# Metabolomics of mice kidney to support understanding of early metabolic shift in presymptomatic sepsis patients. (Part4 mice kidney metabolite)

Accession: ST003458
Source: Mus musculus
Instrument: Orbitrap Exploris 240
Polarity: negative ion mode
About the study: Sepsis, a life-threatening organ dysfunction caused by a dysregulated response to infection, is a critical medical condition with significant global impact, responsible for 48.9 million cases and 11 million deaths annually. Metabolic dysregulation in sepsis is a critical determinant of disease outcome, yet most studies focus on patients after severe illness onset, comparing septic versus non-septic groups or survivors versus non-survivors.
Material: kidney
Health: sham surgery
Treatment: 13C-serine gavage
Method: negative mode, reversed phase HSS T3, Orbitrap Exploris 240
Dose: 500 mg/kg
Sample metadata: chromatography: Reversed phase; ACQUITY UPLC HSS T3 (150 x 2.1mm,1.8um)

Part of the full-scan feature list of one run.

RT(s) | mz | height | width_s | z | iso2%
116 | 228.968 | 9.2e4 | 3 | - | -
116 | 320.903 | 8.8e4 | 2 | - | -
116 | 239.903 | 8.7e4 | 14 | - | -
116 | 372.971 | 8.3e4 | 3 | - | -
116 | 229.937 | 7.4e4 | 10 | - | -
116 | 295.963 | 6.9e4 | 2 | - | -
116 | 286.923 | 6.8e4 | 2 | - | -
116 | 248.950 | 6.5e4 | 2 | - | -
116 | 168.836 | 6.3e4 | 14 | - | -
116 | 314.000 | 6.0e4 | 2 | - | -
116 | 285.935 | 6.0e4 | 2 | - | -
116 | 252.900 | 5.8e4 | 3 | - | -
116 | 294.955 | 5.7e4 | 3 | - | -
116 | 626.856 | 5.2e4 | 3 | - | -
116 | 172.830 | 4.9e4 | 15 | - | -
117 | 160.842 | 3.9e5 | 8 | 1 | 89
117 | 178.018 | 2.4e5 | 3 | - | -
117 | 285.120 | 1.2e5 | 3 | - | -
117 | 126.881 | 1.2e5 | 17 | - | -
117 | 164.836 | 1.2e5 | 15 | - | -
117 | 183.848 | 8.3e4 | 11 | - | -
117 | 116.035 | 7.7e4 | 4 | - | -
117 | 339.838 | 7.2e4 | 8 | 1 | -
117 | 128.878 | 6.7e4 | 17 | - | -
117 | 256.955 | 6.3e4 | 13 | - | -
117 | 172.868 | 6.3e4 | 26 | - | -
117 | 185.845 | 6.2e4 | 6 | - | -
117 | 260.958 | 6.1e4 | 3 | - | -
117 | 187.861 | 6.1e4 | 8 | - | -
117 | 318.131 | 5.6e4 | 5 | - | -
117 | 171.077 | 4.9e4 | 4 | - | -
117 | 333.121 | 2.7e5 | 3 | 1 | -
117 | 244.167 | 1.2e5 | 4 | - | -
117 | 224.023 | 9.8e4 | 3 | - | -
117 | 250.929 | 8.2e4 | 3 | - | -
118 | 102.949 | 2.1e5 | 3 | - | -
118 | 337.996 | 1.6e5 | 8 | - | -
118 | 119.035 | 1.1e5 | 4 | - | -
118 | 243.900 | 7.0e4 | 3 | - | -
119 | 261.109 | 7.9e4 | 4 | - | -
119 | 353.913 | 7.5e4 | 4 | - | -
119 | 355.910 | 6.1e4 | 4 | - | -
119 | 340.943 | 5.5e4 | 6 | - | -
119 | 395.953 | 5.2e4 | 3 | - | -
119 | 321.930 | 5.0e4 | 4 | - | -
120 | 255.822 | 1.6e5 | 11 | - | -
120 | 219.845 | 2.4e5 | 12 | - | -
120 | 229.874 | 1.8e5 | 13 | - | -
120 | 265.851 | 6.0e4 | 11 | - | -
121 | 221.842 | 1.7e5 | 12 | - | -
121 | 257.819 | 1.4e5 | 12 | - | -
121 | 231.871 | 7.2e4 | 13 | - | -
122 | 163.847 | 2.8e5 | 6 | - | -
122 | 209.834 | 2.4e5 | 6 | - | -
122 | 197.808 | 2.1e5 | 13 | - | -
122 | 195.811 | 1.9e5 | 12 | - | -
122 | 199.805 | 1.1e5 | 13 | - | -
122 | 165.844 | 9.3e4 | 7 | - | -
122 | 228.846 | 8.9e4 | 7 | - | -
122 | 143.884 | 7.7e4 | 7 | - | -
122 | 230.843 | 5.8e4 | 7 | - | -
122 | 197.902 | 3.6e5 | 13 | - | -
122 | 161.850 | 2.6e5 | 7 | - | -
122 | 187.874 | 1.7e5 | 6 | - | -
122 | 219.863 | 1.6e5 | 7 | - | -
122 | 129.867 | 1.4e5 | 7 | - | -
122 | 238.875 | 1.3e5 | 7 | - | -
122 | 199.899 | 1.3e5 | 13 | - | -
122 | 189.871 | 1.3e5 | 6 | - | -
122 | 148.879 | 1.0e5 | 14 | - | -
122 | 293.885 | 8.8e4 | 7 | - | -
122 | 223.902 | 8.4e4 | 13 | - | -
122 | 213.873 | 8.2e4 | 7 | - | -
122 | 123.878 | 8.0e4 | 11 | - | -
122 | 265.890 | 7.9e4 | 7 | - | -
122 | 283.856 | 7.4e4 | 7 | - | -
122 | 210.879 | 5.5e4 | 6 | - | -
122 | 169.907 | 5.2e4 | 12 | - | -
122 | 145.881 | 5.2e4 | 7 | - | -
122 | 163.897 | 5.1e4 | 4 | - | -
123 | 144.923 | 1.7e5 | 4 | - | -
123 | 173.926 | 1.5e5 | 6 | - | -
123 | 119.908 | 1.2e5 | 4 | - | -
123 | 85.947 | 9.7e4 | 4 | - | -
123 | 101.934 | 6.9e4 | 4 | - | -
123 | 115.921 | 5.0e4 | 5 | - | -
125 | 178.920 | 2.1e5 | 6 | - | -
125 | 233.947 | 1.4e5 | 11 | - | -
125 | 115.021 | 7.2e4 | 6 | - | -
125 | 390.906 | 5.4e4 | 4 | - | -
126 | 313.004 | 3.0e5 | 3 | 1 | -
126 | 229.952 | 2.9e5 | 5 | 1 | 13
126 | 232.976 | 2.9e5 | 4 | - | -
126 | 187.978 | 2.7e5 | 5 | 1 | -
126 | 268.978 | 2.7e5 | 5 | 1 | -
126 | 183.947 | 2.4e5 | 4 | - | -
126 | 188.949 | 2.4e5 | 5 | - | -
126 | 92.034 | 2.0e5 | 4 | - | -
126 | 229.972 | 1.9e5 | 5 | - | -
126 | 144.959 | 1.7e5 | 5 | - | -
126 | 225.957 | 1.7e5 | 4 | - | -
126 | 203.014 | 1.6e5 | 4 | - | -
126 | 185.963 | 1.6e5 | 5 | - | -
126 | 227.973 | 1.6e5 | 4 | - | -
126 | 87.009 | 1.3e5 | 4 | - | -
126 | 221.012 | 1.2e5 | 3 | - | -
126 | 332.900 | 1.2e5 | 5 | - | -
126 | 234.976 | 1.1e5 | 4 | - | -
126 | 464.942 | 1.0e5 | 4 | 1 | -
126 | 71.014 | 9.9e4 | 4 | - | -
126 | 201.038 | 9.3e4 | 4 | - | -
126 | 377.898 | 8.5e4 | 6 | - | -
126 | 375.918 | 7.9e4 | 4 | - | -
126 | 410.887 | 7.6e4 | 4 | 1 | 28
126 | 242.979 | 7.5e4 | 4 | - | -
126 | 240.983 | 7.0e4 | 4 | - | -
126 | 267.944 | 6.4e4 | 6 | - | -
126 | 432.917 | 6.1e4 | 4 | - | -
126 | 143.952 | 5.8e4 | 7 | - | -
126 | 189.957 | 5.3e4 | 10 | - | -
126 | 334.900 | 4.9e4 | 4 | - | -
126 | 263.009 | 4.7e4 | 3 | - | -
127 | 155.952 | 3.8e5 | 4 | - | -
127 | 116.929 | 2.8e5 | 24 | - | -
127 | 241.974 | 2.3e5 | 4 | - | -
127 | 199.978 | 2.0e5 | 4 | - | -
127 | 99.926 | 1.6e5 | 4 | - | -
127 | 376.926 | 7.5e4 | 4 | - | -
127 | 174.962 | 6.2e4 | 4 | - | -
127 | 346.880 | 2.6e5 | 6 | 1 | -
127 | 420.916 | 1.8e5 | 6 | 1 | -
127 | 102.934 | 7.2e4 | 31 | - | -
127 | 535.830 | 6.3e4 | 6 | 1 | -
128 | 102.949 | 2.3e5 | 11 | - | -
128 | 392.885 | 8.3e4 | 6 | - | -
128 | 171.896 | 5.9e4 | 10 | - | -
128 | 262.087 | 5.0e4 | 4 | - | -
129 | 210.044 | 9.1e4 | 4 | - | -
129 | 179.928 | 7.3e4 | 11 | - | -
129 | 180.917 | 6.8e4 | 6 | - | -
129 | 261.073 | 6.1e4 | 4 | - | -
129 | 260.909 | 6.0e4 | 6 | - | -
129 | 225.915 | 6.0e4 | 7 | - | -
129 | 334.880 | 5.8e4 | 9 | 1 | 39
130 | 213.889 | 3.3e5 | 11 | - | -
130 | 215.886 | 2.0e5 | 12 | - | -
130 | 223.918 | 1.7e5 | 9 | - | -
130 | 262.909 | 8.9e4 | 6 | - | -
130 | 169.899 | 8.9e4 | 10 | - | -
130 | 259.910 | 5.7e4 | 7 | - | -
130 | 256.911 | 5.6e4 | 6 | - | -
130 | 339.838 | 5.1e4 | 9 | - | -
130 | 422.896 | 4.8e4 | 5 | - | -
130 | 244.130 | 3.0e5 | 4 | 1 | -
130 | 228.099 | 6.7e4 | 4 | - | -
130 | 379.877 | 5.7e4 | 7 | - | -
132 | 102.949 | 2.2e5 | 7 | - | -
132 | 341.984 | 1.7e5 | 4 | - | -
132 | 343.981 | 1.0e5 | 4 | - | -
132 | 352.013 | 9.2e4 | 4 | - | -
132 | 362.042 | 8.1e4 | 4 | - | -
132 | 173.093 | 7.7e4 | 5 | - | -
134 | 173.963 | 2.5e5 | 2 | - | -
134 | 255.822 | 1.0e5 | 11 | - | -
135 | 201.958 | 3.3e5 | 3 | - | -
135 | 116.929 | 2.9e5 | 5 | - | -
135 | 157.968 | 1.8e5 | 3 | - | -
135 | 144.923 | 1.6e5 | 6 | - | -
135 | 99.926 | 9.3e4 | 3 | - | -
135 | 119.908 | 8.3e4 | 6 | - | -
135 | 101.934 | 7.4e4 | 4 | - | -
135 | 115.921 | 6.9e4 | 4 | - | -
135 | 172.947 | 5.0e4 | 5 | - | -
136 | 102.934 | 5.6e4 | 3 | - | -
136 | 656.715 | 5.2e4 | 6 | 1 | -
137 | 283.856 | 5.8e4 | 7 | - | -
138 | 210.880 | 6.0e4 | 6 | - | -
139 | 275.919 | 8.5e4 | 9 | - | -
139 | 102.949 | 2.5e5 | 8 | - | -
140 | 348.859 | 2.2e5 | 15 | - | -
140 | 274.859 | 1.0e5 | 7 | 1 | -
140 | 237.055 | 1.0e5 | 4 | - | -
140 | 136.863 | 6.6e4 | 6 | - | -
140 | 157.931 | 6.0e4 | 5 | - | -
140 | 213.918 | 5.9e4 | 6 | - | -
140 | 717.884 | 5.9e4 | 3 | - | -
140 | 175.942 | 5.8e4 | 5 | - | -
140 | 328.960 | 5.6e4 | 3 | - | -
140 | 185.947 | 5.6e4 | 4 | - | -
140 | 349.867 | 5.3e4 | 4 | - | -
140 | 410.902 | 5.1e4 | 4 | - | -
140 | 294.962 | 5.0e4 | 3 | - | -
141 | 442.017 | 3.9e5 | 3 | - | -
141 | 451.905 | 3.5e5 | 4 | 1 | -
141 | 282.937 | 3.1e5 | 4 | - | -
141 | 272.909 | 3.1e5 | 4 | - | -
141 | 132.868 | 2.6e5 | 5 | - | -
141 | 248.976 | 2.5e5 | 4 | - | -
141 | 360.953 | 2.5e5 | 4 | 1 | -
141 | 293.975 | 2.5e5 | 4 | - | -
